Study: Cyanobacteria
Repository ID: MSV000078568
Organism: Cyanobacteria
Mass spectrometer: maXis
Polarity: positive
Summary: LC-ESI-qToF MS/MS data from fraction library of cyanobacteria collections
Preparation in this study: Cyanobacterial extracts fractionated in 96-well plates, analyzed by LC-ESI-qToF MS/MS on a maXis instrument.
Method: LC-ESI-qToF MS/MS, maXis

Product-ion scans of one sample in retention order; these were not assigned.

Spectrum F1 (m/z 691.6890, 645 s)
143.0831 26.59
187.0744 25.61
205.0866 48.77
226.9537 39.41
230.9364 28.57
251.0901 100.00
261.1068 25.61
271.0740 56.64
373.3056 26.11
441.0034 27.09
519.2937 33.00
520.2969 25.61
554.9078 34.48
579.3050 33.50
631.4233 39.41
688.4825 44.32
689.4266 30.55
689.4877 57.64

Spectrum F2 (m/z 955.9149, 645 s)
176.9359 16.77
190.0473 19.31
226.9502 100.00
277.0801 16.77
294.9407 17.72
309.1079 14.55
389.8517 14.24
401.9421 20.88
430.8979 17.08
438.5062 15.50
477.8991 13.92
523.6072 27.53
536.6090 23.41
538.5999 14.87
622.8698 13.92
728.7999 14.87
845.7913 13.92
938.8629 15.50

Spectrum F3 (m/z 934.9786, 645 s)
158.9655 16.32
165.0080 15.45
216.9249 15.45
226.9497 38.48
311.3088 16.04
415.1739 36.16
430.9198 15.75
439.5003 23.33
471.2338 51.90
522.6000 100.00
527.3064 23.33
528.2971 17.79
563.2316 14.58
566.8901 24.78
583.3604 25.07
639.4224 17.79
661.4086 21.28
728.7946 18.08

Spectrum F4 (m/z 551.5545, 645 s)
111.0425 37.83
135.1140 39.65
137.1361 37.83
166.0833 48.64
265.9554 37.83
265.9781 42.34
271.1336 45.95
287.1398 37.83
298.3437 38.72
362.7166 48.64
481.2588 100.00
482.2643 40.54
484.1924 43.23
497.3197 45.03
504.2262 41.44
519.8050 38.72
548.4766 43.23
549.6209 40.54

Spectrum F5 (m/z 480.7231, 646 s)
155.0685 9.00
184.8874 11.94
209.1274 6.75
256.3041 6.92
259.9220 7.79
270.1453 9.00
270.3122 12.11
298.2790 9.17
306.1619 7.61
340.9666 8.65
349.1790 7.96
390.4025 7.44
438.4169 7.27
441.2988 100.00
442.2988 37.02
451.2548 7.61
477.4865 7.44
478.7788 14.88

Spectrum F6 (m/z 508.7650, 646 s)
173.0823 19.65
226.9520 29.47
232.0993 19.29
242.9271 20.01
282.3118 16.49
306.8963 29.12
423.1364 17.89
441.2979 100.00
442.3036 28.41
443.3128 41.04
456.8390 17.19
492.5551 21.05
497.7909 20.01
505.5492 20.71
506.3482 43.16
506.5589 37.18
507.2105 19.65
507.2428 25.26

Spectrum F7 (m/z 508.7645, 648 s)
149.1274 15.25
162.9417 15.88
224.9433 15.56
235.8431 14.60
238.9520 13.65
244.1258 16.20
265.9557 13.97
375.8710 15.25
437.2302 20.01
440.5276 18.42
441.2979 100.00
442.3005 41.29
469.3253 13.97
478.2520 16.51
505.5406 27.31
506.3523 28.89
506.5621 35.55
507.2469 20.64

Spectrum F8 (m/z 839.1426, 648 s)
106.9605 10.27
226.9521 100.00
276.9711 11.71
294.9390 26.29
338.1578 12.52
362.9259 20.74
383.9810 10.06
387.0989 12.12
430.9105 27.71
442.3006 10.47
469.9247 11.09
498.9022 11.09
566.8901 42.92
634.8854 20.95
702.8739 16.83
769.5424 11.09
770.8521 10.47
806.4852 10.06

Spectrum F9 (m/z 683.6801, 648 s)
177.0897 55.68
224.8803 43.40
226.9487 100.00
253.1874 46.22
262.0984 48.13
268.0008 44.35
325.1594 50.00
393.2266 51.87
549.0087 43.40
551.3517 43.40
576.3506 42.45
601.2839 45.27
613.3353 89.63
625.9036 49.05
628.4484 66.05
641.4365 50.00
681.4109 64.15
681.4739 91.53

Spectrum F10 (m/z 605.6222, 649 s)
151.0850 33.32
158.9672 53.21
179.0696 53.21
225.0757 46.75
265.9612 100.00
266.9691 30.39
309.2026 29.82
321.1298 45.60
325.1595 48.52
376.2915 31.57
381.1478 46.75
401.9365 33.32
493.2750 46.75
529.8434 30.99
574.4174 32.16
587.4334 39.18
603.3727 41.52
603.4114 61.40

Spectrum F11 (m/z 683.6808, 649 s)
140.9916 55.55
174.0522 55.55
226.1176 59.27
234.1549 62.93
244.1288 86.39
262.1466 61.73
288.1221 67.91
308.1433 54.29
313.2431 83.93
382.2283 70.37
401.9395 55.55
420.2799 67.91
581.4878 55.55
613.3500 87.64
615.9518 56.75
680.4442 100.00
680.5127 75.29
681.3864 76.54

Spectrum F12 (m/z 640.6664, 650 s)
165.0107 60.63
198.0020 65.96
217.0834 72.33
226.9533 96.82
265.9654 100.00
283.2584 47.87
300.9602 42.56
301.9640 44.69
310.2813 52.11
329.1041 46.82
349.1910 58.52
358.2701 43.61
439.7886 55.34
505.1610 42.56
506.9291 46.82
629.9724 46.82
638.3652 48.92
638.6500 71.30

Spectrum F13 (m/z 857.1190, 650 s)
158.9604 9.34
226.9529 22.81
228.9511 6.68
306.9045 7.89
362.9206 6.56
428.2682 6.56
438.5034 97.31
439.5082 12.74
440.5116 7.53
441.2955 100.00
442.2980 38.23
442.3838 6.56
443.2954 10.56
461.0421 7.16
494.5641 23.30
495.5701 9.71
719.8484 7.53
853.9308 6.79

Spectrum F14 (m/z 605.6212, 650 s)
179.0704 44.15
197.0802 60.66
225.0739 86.74
226.9500 49.51
265.9586 42.04
278.1613 32.98
381.1505 100.00
400.9031 37.77
401.9371 64.93
404.9102 52.16
407.1948 29.27
420.2025 28.73
469.9222 56.38
493.2810 81.43
545.3827 32.46
546.3837 42.56
601.6110 33.52
603.4539 39.91

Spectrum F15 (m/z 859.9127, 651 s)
226.9476 18.09
228.9572 5.13
273.1331 5.73
361.7476 5.53
430.8991 6.03
438.5011 49.95
439.1130 5.33
439.5088 10.55
440.5085 6.13
441.2964 100.00
442.2985 25.63
443.3079 10.65
493.5158 5.63
494.5648 25.73
495.5773 9.45
496.5840 6.33
726.8790 6.33
857.5970 6.73

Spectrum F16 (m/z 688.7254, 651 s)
177.0960 31.06
205.0845 49.49
226.9508 91.63
233.0780 40.02
251.0885 92.66
269.1004 100.00
271.0783 44.24
325.1668 40.53
404.1996 48.97
465.2533 34.21
498.3238 35.81
516.3379 58.45
577.3656 38.97
578.3736 41.08
610.4706 32.64
628.4559 37.90
685.4311 55.29
686.4550 78.97

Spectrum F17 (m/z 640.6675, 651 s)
226.9497 73.77
228.2111 85.26
239.1858 77.10
265.9581 82.01
325.0628 72.15
413.8269 80.35
430.9165 98.41
434.2811 70.52
440.5068 75.43
504.8437 70.52
569.3308 75.43
576.3699 78.68
635.5487 73.77
636.7834 72.15
637.9640 80.35
638.3884 100.00
638.5042 83.60
638.6848 88.51

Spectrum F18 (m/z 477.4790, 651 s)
141.1571 39.99
173.0195 51.58
242.2763 46.30
243.9455 55.79
256.2649 50.51
270.3057 39.99
270.9833 56.84
307.1766 52.63
337.1523 42.09
360.8777 41.04
400.7198 44.21
411.2206 46.30
426.4297 51.58
441.2613 100.00
441.3049 63.14
459.2749 57.89
474.3047 51.58
475.4408 42.09

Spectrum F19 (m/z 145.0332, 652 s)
103.9547 100.00
104.9577 6.29
105.9517 29.71
121.9659 50.15
122.9682 4.28
123.9384 7.57
123.9644 27.00
131.8543 7.29
131.9610 74.85
132.9614 4.43
133.9601 53.27

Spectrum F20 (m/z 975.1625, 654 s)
226.9498 100.00
228.9521 9.96
253.8886 9.22
265.9654 14.21
294.9385 15.12
296.1668 12.73
362.9219 15.50
393.2241 9.41
430.8558 10.70
430.9146 35.42
441.2877 14.58
495.8589 10.70
498.8979 14.03
566.8874 13.28
702.8578 25.46
838.8322 11.25
839.8301 10.33
906.8391 9.22

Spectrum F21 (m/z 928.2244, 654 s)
226.9496 19.74
255.9346 11.98
379.0115 6.05
442.3019 9.87
443.1938 6.32
456.8322 9.08
471.1437 6.71
494.5639 100.00
495.5712 59.33
496.5788 13.16
505.5477 8.81
508.5773 8.81
522.6091 9.47
678.9016 6.45
730.8194 6.45
796.7736 6.45
860.5444 8.42
893.7905 7.10

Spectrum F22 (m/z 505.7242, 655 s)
164.0012 34.29
184.8855 26.30
188.1007 25.72
254.2826 27.42
256.2634 48.58
256.9073 27.42
265.9641 32.57
267.2702 26.85
284.9142 27.42
306.1264 26.30
388.8667 26.30
400.9018 28.00
437.2362 48.58
441.2956 100.00
442.2997 89.71
447.8910 26.30
502.5211 26.30
503.3371 41.16

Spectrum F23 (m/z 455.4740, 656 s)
150.0875 53.09
175.0224 85.14
183.0643 51.83
184.8848 80.23
254.2829 54.31
287.3110 54.31
297.9480 60.46
315.1573 51.83
319.2081 45.66
332.1606 67.89
353.1502 48.14
377.4612 61.71
387.1294 53.09
395.2922 44.43
412.1438 100.00
413.2798 64.17
453.1964 49.37
453.7906 62.97

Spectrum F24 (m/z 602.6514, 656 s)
161.0591 31.81
179.0698 63.95
189.0552 17.38
197.0791 18.12
207.0629 43.44
225.0758 100.00
226.0774 17.38
226.9506 41.41
321.1298 22.00
362.9252 31.25
376.1698 16.46
378.1929 19.05
433.2536 26.99
490.3131 16.64
493.2703 23.67
545.3827 44.56
546.3847 18.67
600.4194 52.14

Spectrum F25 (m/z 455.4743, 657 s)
141.1298 51.46
178.1465 64.69
184.8884 91.16
218.9155 67.62
231.0775 51.46
252.8759 89.66
287.1625 57.35
311.2835 51.46
315.1540 100.00
329.1716 64.69
334.3437 54.39
384.2531 88.23
391.2787 57.35
412.3093 52.93
413.2635 52.93
452.2817 94.08
453.2090 60.27
453.4802 66.16

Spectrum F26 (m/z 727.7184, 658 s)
150.1241 50.93
158.9641 78.32
169.0936 41.51
226.9540 84.95
252.8772 67.92
362.9207 62.26
412.3295 52.83
420.8912 50.00
421.1239 43.41
456.8510 42.47
469.9541 53.76
494.5810 94.34
496.5744 47.17
524.8228 45.31
592.7749 46.24
685.4366 83.98
686.4392 100.00
725.7260 43.41

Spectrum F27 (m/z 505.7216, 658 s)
90.9752 30.10
184.8867 42.04
188.1035 26.71
210.1114 26.71
226.9580 35.23
232.9841 26.15
265.9772 28.98
304.9822 27.83
321.8495 26.71
389.8512 25.00
390.2599 28.98
405.0003 25.00
424.2782 26.15
433.2192 26.71
437.2370 100.00
441.2953 88.62
503.2857 78.42
503.3820 27.27

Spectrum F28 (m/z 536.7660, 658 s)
95.0861 27.27
136.0048 23.53
200.9500 25.14
202.0703 22.47
265.9637 100.00
266.9655 23.00
268.9348 22.47
284.2971 52.41
363.8424 21.92
430.9112 23.53
454.7905 24.59
458.9459 25.67
476.9858 25.67
477.2292 23.53
503.3058 33.15
517.3535 33.15
533.3746 26.20
535.2486 23.00

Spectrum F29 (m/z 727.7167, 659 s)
135.1058 29.40
158.9643 62.95
226.9503 86.48
297.1960 28.24
324.2619 28.24
349.1823 28.81
388.8615 27.65
430.9130 38.83
456.8266 55.90
524.8937 36.46
591.8593 31.77
592.8198 27.06
657.3666 39.42
658.3535 34.71
672.4847 27.06
685.4335 100.00
686.4445 38.23
725.6480 27.06

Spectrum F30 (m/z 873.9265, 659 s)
226.9519 39.97
265.9587 13.71
323.1119 19.89
430.9231 34.74
438.5049 84.38
439.5043 30.49
440.5039 19.12
441.2938 100.00
442.3002 21.24
455.3116 70.26
456.3164 30.88
494.5717 13.51
533.2542 26.05
535.2642 13.12
566.8932 27.42
593.2687 44.21
594.2894 13.51
871.5679 65.23

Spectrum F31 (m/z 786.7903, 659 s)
122.0989 25.77
158.9667 24.00
226.9487 100.00
254.1495 57.76
265.9729 27.57
273.3192 24.45
279.0848 36.45
300.1573 33.33
346.1655 50.24
346.7881 24.00
347.1716 28.01
362.9257 38.68
455.3062 26.66
494.5653 36.90
677.4273 29.32
705.5510 31.55
726.4912 37.79
750.4795 24.90

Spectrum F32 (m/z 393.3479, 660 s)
120.9905 71.40
129.9835 49.34
158.9616 59.72
163.1434 57.13
168.0315 62.31
190.0981 73.99
226.9548 54.55
257.0092 68.81
263.0964 57.13
282.3069 50.63
289.1754 54.55
323.0051 51.93
331.1743 62.31
362.2117 87.00
363.2690 54.55
390.1022 53.25
391.1982 100.00
391.3221 100.00

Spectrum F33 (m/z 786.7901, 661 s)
122.0909 42.86
158.9644 39.44
226.9482 68.00
279.0871 45.15
300.1597 44.57
301.1591 45.15
318.1692 56.58
328.1499 36.57
339.2036 34.87
346.1664 92.59
347.1732 35.42
362.9332 44.01
515.8917 36.57
614.3606 53.73
667.4753 45.71
677.4177 100.00
726.4888 85.73
727.4990 54.85

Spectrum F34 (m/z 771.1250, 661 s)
135.0040 12.84
158.9617 37.30
185.0834 14.53
226.9509 100.00
273.1117 14.53
315.7259 13.08
335.2252 12.84
362.9246 25.18
430.9142 24.94
491.3419 13.08
494.5631 20.59
498.9019 44.09
566.8909 22.52
568.8816 12.35
634.8752 20.10
751.7169 15.50
768.5605 12.35
769.5380 23.25

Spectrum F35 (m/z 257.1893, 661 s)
200.1596 92.30
212.2307 84.60
239.1520 100.00

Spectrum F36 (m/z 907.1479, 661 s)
133.1010 10.74
158.9629 15.91
226.9497 98.34
294.9387 19.21
352.8020 10.13
362.8899 10.74
362.9231 39.87
430.9101 25.61
479.3218 10.13
494.5654 100.00
495.5704 39.45
498.9121 17.57
634.8742 16.11
770.8412 18.38
838.8169 11.36
903.5604 40.92
904.5685 32.64
905.5777 11.36

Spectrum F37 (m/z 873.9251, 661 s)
158.9626 26.17
226.9516 25.00
305.1007 20.54
323.1129 21.12
362.9276 21.31
438.5027 53.12
439.5089 45.34
441.2970 100.00
442.2960 24.41
455.3094 53.27
456.3179 15.50
494.5637 21.90
533.2496 28.10
534.2621 16.86
593.2747 25.98
594.2792 21.70
812.5464 15.89
871.5675 57.57

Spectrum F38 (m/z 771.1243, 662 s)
122.0984 15.71
158.9658 26.82
226.9507 100.00
280.1612 14.63
294.8848 15.44
362.9268 29.80
391.2864 15.44
428.0981 17.07
430.9139 32.78
438.4988 18.15
498.9028 61.49
519.3628 14.90
536.8044 14.90
566.8803 59.60
634.8676 31.42
637.8600 15.44
767.5384 16.25
769.5298 31.70

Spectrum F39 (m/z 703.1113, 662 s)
158.9647 41.48
226.9508 82.23
256.1339 16.25
261.1163 18.16
271.0778 20.46
294.9396 16.25
302.1378 14.53
320.1513 13.20
321.1535 20.26
362.9243 32.50
430.9121 63.87
528.3302 26.95
566.8867 17.79
640.4521 16.06
659.4258 12.05
700.4743 100.00
701.3881 26.20
701.4780 26.00

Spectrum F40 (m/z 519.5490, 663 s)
142.8321 26.61
270.3134 100.00
274.1092 26.20
295.1057 27.04
407.2390 96.63
408.2334 51.95
440.8105 31.34
455.3112 89.30
488.3254 26.61
503.3091 31.34
517.2216 40.79
517.3229 39.93
517.3707 44.65

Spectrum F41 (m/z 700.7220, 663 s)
158.9629 74.54
226.9513 100.00
227.9572 21.65
256.1303 37.45
274.1514 26.79
293.1619 26.12
302.1374 67.69
320.1477 53.94
362.9279 27.83
416.2057 23.03
430.9131 86.93
498.9038 58.76
528.3270 40.20
529.3312 42.95
566.8885 40.20
640.4527 57.73
641.4608 32.29
697.4424 27.49

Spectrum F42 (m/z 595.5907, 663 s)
177.1041 43.71
226.9513 45.65
252.8694 65.04
254.2837 46.60
255.2864 45.65
284.3058 45.65
320.8667 45.65
362.9239 100.00
390.0317 44.67
456.8401 48.54
483.5179 50.50
492.5323 50.50
525.2864 99.09
526.3012 82.54
530.5300 47.58
576.6317 44.67
592.5372 46.60
593.5011 75.75

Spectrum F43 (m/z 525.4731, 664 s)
156.9610 1.20
167.0066 1.20
182.9026 1.20
184.8887 1.45
217.1172 1.18
252.8769 1.60
255.1211 1.33
265.9543 1.72
270.3130 3.12
311.1674 1.25
321.8677 1.28
363.8915 1.55
455.3133 4.94
456.3162 2.70
490.3194 1.40
522.5964 100.00
523.2843 2.21
523.6003 56.64

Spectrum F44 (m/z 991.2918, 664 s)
122.0984 5.66
158.9632 9.48
200.9601 6.82
226.9501 33.18
265.9616 7.05
294.9362 5.66
362.9268 7.28
396.9433 6.01
455.3117 11.21
473.1082 6.01
480.2941 5.78
494.5640 100.00
495.5706 28.78
496.5720 11.56
502.8684 5.66
516.7513 5.55
519.3574 7.40
605.9129 6.24

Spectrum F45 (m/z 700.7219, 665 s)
158.9638 37.13
226.9527 69.78
228.1348 14.16
256.1322 16.18
271.0768 19.80
274.1440 31.93
302.1370 32.96
320.1464 31.93
362.9258 43.21
416.2028 21.11
430.9114 100.00
498.8986 20.37
528.3292 30.64
566.8886 21.39
588.3540 24.86
640.4556 32.21
641.4590 18.07
698.4474 11.99

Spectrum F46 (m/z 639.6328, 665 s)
148.9296 47.21
158.9621 76.89
226.9498 48.17
230.9871 54.62
231.1353 47.21
265.9626 79.68
279.1503 43.54
283.2638 47.21
284.2626 39.84
311.3226 39.84
331.1716 44.46
333.9496 39.84
431.8996 39.84
569.3089 100.00
571.3269 41.67
636.4526 41.67
637.0703 41.67
637.4922 40.76

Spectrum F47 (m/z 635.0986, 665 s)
136.1118 10.17
158.9625 15.55
167.1407 10.94
226.9527 100.00
291.2305 12.09
362.9267 66.80
430.9149 54.30
431.9144 10.75
465.3934 9.98
469.9376 11.90
498.9030 29.76
566.8930 10.94
569.3215 17.47
570.3713 12.09
631.5325 10.36
633.3931 12.67
633.4315 13.44
633.4725 11.52

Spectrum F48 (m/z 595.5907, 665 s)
208.1320 57.77
217.0846 53.32
226.9488 83.36
255.2806 52.23
294.9334 100.00
395.8784 53.32
399.2390 52.23
456.8371 63.32
494.4844 52.23
520.5835 52.23
525.2910 65.55
525.3554 80.00
585.3768 51.09
592.3398 73.32
593.4180 55.55
593.5164 55.55
593.6434 76.68
593.8858 64.45

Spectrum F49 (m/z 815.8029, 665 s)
134.0903 40.93
158.9639 50.38
226.9494 100.00
243.9462 46.45
265.9614 79.49
279.0838 37.00
305.1112 55.92
321.0028 40.15
362.9241 49.60
459.6716 38.59
494.5676 42.52
515.9015 37.00
520.3716 47.23
562.6135 41.74
651.4294 39.37
796.6166 37.78
799.6523 38.59
812.6295 44.08

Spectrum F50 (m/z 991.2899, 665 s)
135.0044 6.80
163.0042 7.18
163.0499 6.17
226.9495 25.07
243.9352 8.44
252.8763 9.19
309.8917 6.30
315.2320 7.68
362.9272 11.96
365.1499 6.80
379.9167 7.43
430.9048 7.31
494.5637 100.00
495.5714 49.00
496.5705 8.44
497.5797 8.18
566.8899 5.92
702.8458 6.05

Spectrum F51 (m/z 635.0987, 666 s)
145.0650 11.69
156.9866 11.46
158.9657 36.87
226.9490 100.00
243.1719 11.01
265.2194 11.91
271.1567 11.46
282.3117 16.17
311.2952 15.95
362.9256 46.07
395.3885 11.24
430.9121 47.19
431.9150 18.43
498.8997 15.95
569.3167 16.63
589.3859 11.91
589.8691 12.13
633.4180 19.56

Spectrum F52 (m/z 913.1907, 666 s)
226.9483 14.47
243.9452 3.03
265.9652 2.97
339.1211 3.03
407.9547 3.57
430.9078 4.72
481.5531 3.39
492.3241 2.97
493.5796 2.85
494.3617 2.72
494.5656 100.00
495.5687 40.50
496.5707 8.78
522.5827 4.24
670.4612 3.09
692.5533 2.97
845.6230 3.33
846.5986 3.03

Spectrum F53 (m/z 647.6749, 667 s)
158.9669 100.00
159.0227 36.43
226.9589 34.89
235.1282 39.55
292.8941 34.11
311.9258 37.21
316.1838 35.66
393.2706 41.10
423.2010 37.98
442.8830 36.43
460.2744 40.32
465.2056 34.11
535.3320 89.18
536.3242 55.06
578.5186 43.42
601.3396 35.66
644.6077 42.64
645.4708 56.61

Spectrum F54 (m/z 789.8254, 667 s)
226.9500 63.11
235.0936 35.13
265.9646 28.68
279.0883 100.00
297.0939 32.63
353.1585 29.03
505.2802 30.48
515.8857 27.95
617.3972 47.69
618.4067 29.03
677.4211 63.11
678.4291 28.33
729.5276 64.91
730.5317 83.57
786.5096 68.82
786.5794 72.77
787.5276 53.05
787.5876 51.25

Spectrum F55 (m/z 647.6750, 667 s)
145.1057 42.38
226.9571 72.20
227.9461 34.72
229.1404 34.72
242.9236 36.10
329.2016 30.55
362.9241 33.33
405.1813 53.48
423.1962 54.15
430.9107 60.43
442.3260 31.24
447.8961 61.81
515.8957 31.95
535.3245 100.00
536.3306 51.38
585.4453 39.57
645.3654 47.91
645.9046 37.48

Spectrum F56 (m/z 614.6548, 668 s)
107.0749 63.39
108.0821 40.16
150.1343 47.30
158.9712 55.36
245.1119 42.86
266.1858 48.23
270.9764 75.00
316.1129 42.86
390.1922 41.98
391.8943 37.50
494.5634 45.52
502.3198 100.00
503.3120 76.77
572.9844 40.16
611.3727 39.27
611.4224 39.27
612.4152 64.27
612.6740 43.75

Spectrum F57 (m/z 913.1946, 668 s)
226.9496 13.95
270.3315 4.29
304.9693 3.49
310.2917 3.92
351.1274 4.14
362.0316 4.00
371.1736 4.14
385.3004 3.85
474.1971 4.07
494.5665 100.00
495.1935 3.71
495.5660 35.62
496.5717 11.48
584.2759 3.63
607.9105 3.71
846.6296 4.65
847.8050 3.71
910.8842 4.36

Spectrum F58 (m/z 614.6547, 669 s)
172.0646 17.09
177.1154 20.36
226.9509 29.82
316.1125 19.64
331.1794 21.08
372.1844 24.72
379.9290 21.08
390.1849 45.46
391.1909 18.19
428.2381 24.72
442.2882 16.73
481.2657 26.18
502.3112 100.00
503.3186 36.37
527.2645 20.36
561.0155 19.64
611.4043 24.00
612.4072 18.19

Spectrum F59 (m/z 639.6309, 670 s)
136.1166 31.45
181.0591 34.59
226.9481 100.00
265.2158 33.33
276.1211 43.39
282.8499 33.33
287.1431 33.33
301.1758 33.96
312.2998 34.59
350.2021 54.73
362.9217 47.18
401.9397 67.29
569.3168 40.88
570.3146 48.43
592.4810 37.12
636.4836 40.26
637.3524 32.71
637.5146 87.41

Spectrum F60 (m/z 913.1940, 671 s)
226.9506 16.75
265.9812 4.54
278.2172 3.68
316.0349 4.07
336.9241 3.60
362.9406 4.62
492.4030 4.54
494.5638 100.00
495.5697 38.26
496.5651 4.38
522.5953 4.54
605.8856 3.60
769.5448 3.76
839.7181 3.60
845.6060 4.54
846.6069 5.24
910.6061 5.16
911.5732 4.62

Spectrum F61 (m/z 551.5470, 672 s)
298.1721 6.52
331.2119 6.65
362.9482 6.65
441.2141 17.74
442.2155 12.13
481.2596 19.95
482.2627 6.91
492.5506 8.73
497.2783 100.00
498.2813 54.49
498.3459 6.52
499.2907 6.65
508.5430 62.21
508.6133 7.56
509.5465 23.60
511.3212 6.65
549.3034 8.87
549.4796 12.13

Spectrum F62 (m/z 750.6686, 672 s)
148.1101 6.73
226.9504 21.61
430.9069 10.68
469.1060 6.73
494.5672 8.39
502.3396 7.62
580.4004 7.50
635.4423 8.76
702.8579 10.29
709.3815 100.00
710.3872 65.04
711.3810 41.04
712.3804 19.69
746.8490 17.29
747.5688 12.96
747.8501 9.28
748.5630 7.75
749.0054 6.86

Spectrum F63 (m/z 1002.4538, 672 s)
226.9516 22.52
251.0163 7.23
252.8861 7.08
256.9654 7.37
265.9633 9.77
321.8595 7.08
362.9215 6.52
370.1677 7.08
430.9152 19.26
441.2341 7.93
494.5643 100.00
495.5698 25.37
526.3691 7.37
560.5016 6.37
702.8649 15.44
900.8002 7.23
967.9971 6.66
999.6594 7.37

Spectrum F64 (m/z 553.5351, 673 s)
226.9529 2.67
265.9586 3.49
282.3183 2.00
441.2157 7.28
464.5118 2.76
465.2407 3.05
497.2801 100.00
498.2817 24.80
499.2844 7.31
508.5460 14.50
509.5487 5.75
510.5581 4.02
550.3613 2.00
550.6270 6.69
551.3541 26.42
551.4261 2.99
551.6331 4.32
551.8377 2.02

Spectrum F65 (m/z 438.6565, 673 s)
135.0027 56.56
187.2265 57.91
199.0950 65.81
214.2495 98.69
215.0910 57.91
227.2047 53.94
243.2836 65.81
274.0676 61.81
277.9122 55.25
284.3011 97.37
291.0376 64.50
303.9417 57.91
306.8976 60.53
329.1873 75.00
349.9912 98.69
371.1679 100.00
373.2833 56.56
394.8782 55.25

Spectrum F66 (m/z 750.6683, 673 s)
177.1102 4.42
207.1375 5.02
217.1006 7.48
226.9566 10.63
430.9156 9.44
631.4416 6.29
683.4471 6.97
684.4337 6.81
693.3500 13.70
709.3815 100.00
710.3837 43.97
711.3828 54.49
712.3807 21.25
713.3880 11.57
747.5235 5.87
747.5874 5.44
747.8501 7.31
748.5649 5.95

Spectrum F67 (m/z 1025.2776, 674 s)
226.9502 18.41
245.0746 4.63
252.8990 5.33
330.2423 4.53
368.3517 5.63
418.1870 4.53
447.8914 4.53
491.4185 5.03
494.5653 100.00
495.5681 51.12
496.5667 11.57
509.8468 5.13
522.5892 7.65
528.8652 5.83
597.0239 5.13
809.8771 4.63
845.6918 4.83
875.8269 5.23

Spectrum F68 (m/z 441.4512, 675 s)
175.1055 7.26
201.0395 7.58
209.0430 7.58
214.2480 7.58
217.0980 8.69
232.9814 6.95
238.0169 6.63
243.1155 7.11
275.1095 7.11
285.1194 7.11
285.3047 6.79
399.2311 7.58
406.2273 9.95
438.2431 12.79
438.5032 100.00
439.2452 11.69
439.4089 6.79
439.5059 58.93

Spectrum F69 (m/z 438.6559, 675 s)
129.0508 74.01
149.0194 100.00
199.0974 79.99
203.1214 74.01
212.2314 75.99
214.2509 79.99
215.0876 89.97
237.0937 89.97
259.0749 77.97
291.0302 87.99
304.9757 74.01
374.0480 92.00
389.1725 81.97
394.1541 74.01
410.1108 92.00
435.2102 81.97
435.9287 100.00
436.3526 96.00

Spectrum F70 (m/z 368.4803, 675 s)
135.0021 8.79
165.0148 9.96
222.8284 8.59
231.0809 8.98
256.2162 7.81
282.3139 100.00
283.3185 19.53
301.1410 9.57
308.3297 18.55
310.3403 10.55
312.3240 8.40
323.3567 8.98
324.3378 13.48
326.3421 67.78
327.3469 15.81
328.3604 15.42
339.9600 9.38
358.0438 7.42

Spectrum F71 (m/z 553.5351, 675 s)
166.0876 9.20
171.0687 8.51
184.8837 8.33
226.9516 21.70
228.2372 9.03
408.4563 8.16
425.2263 9.03
464.5181 8.68
472.9405 7.98
483.2828 8.51
485.7886 8.16
497.2742 21.88
508.5433 100.00
509.5460 29.00
544.2590 8.51
550.6260 18.23
551.3522 86.62
551.6287 23.10

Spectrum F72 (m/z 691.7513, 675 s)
151.0327 20.67
178.9950 25.00
210.9953 24.04
226.9646 27.41
253.8709 23.56
420.8804 21.63
420.9450 23.07
446.2427 24.51
447.2479 20.67
465.2447 46.63
469.2631 22.12
486.9292 21.16
487.9880 21.16
494.5669 23.07
579.3866 39.92
580.3809 22.60
689.4059 45.69
689.4954 100.00

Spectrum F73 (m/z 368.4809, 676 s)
184.8835 8.10
250.8014 11.05
253.8833 9.02
282.3137 100.00
283.3174 49.90
289.9886 8.47
298.3208 10.86
299.1136 8.84
301.0716 10.13
303.2195 8.84
308.3313 29.29
309.3318 17.31
312.3247 9.76
324.3230 18.42
326.3401 80.14
327.0956 9.21
327.3410 35.91
366.3787 10.86

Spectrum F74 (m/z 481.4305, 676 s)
158.9619 47.16
206.2013 48.12
227.1710 36.78
256.2637 38.67
257.2713 39.62
259.0746 34.90
268.0942 42.44
280.9082 40.55
317.0750 38.67
382.2859 39.62
411.2112 51.88
411.2435 37.74
441.2956 100.00
442.3020 34.90
478.3185 51.88
478.7957 36.78
479.2094 36.78
479.2982 38.67
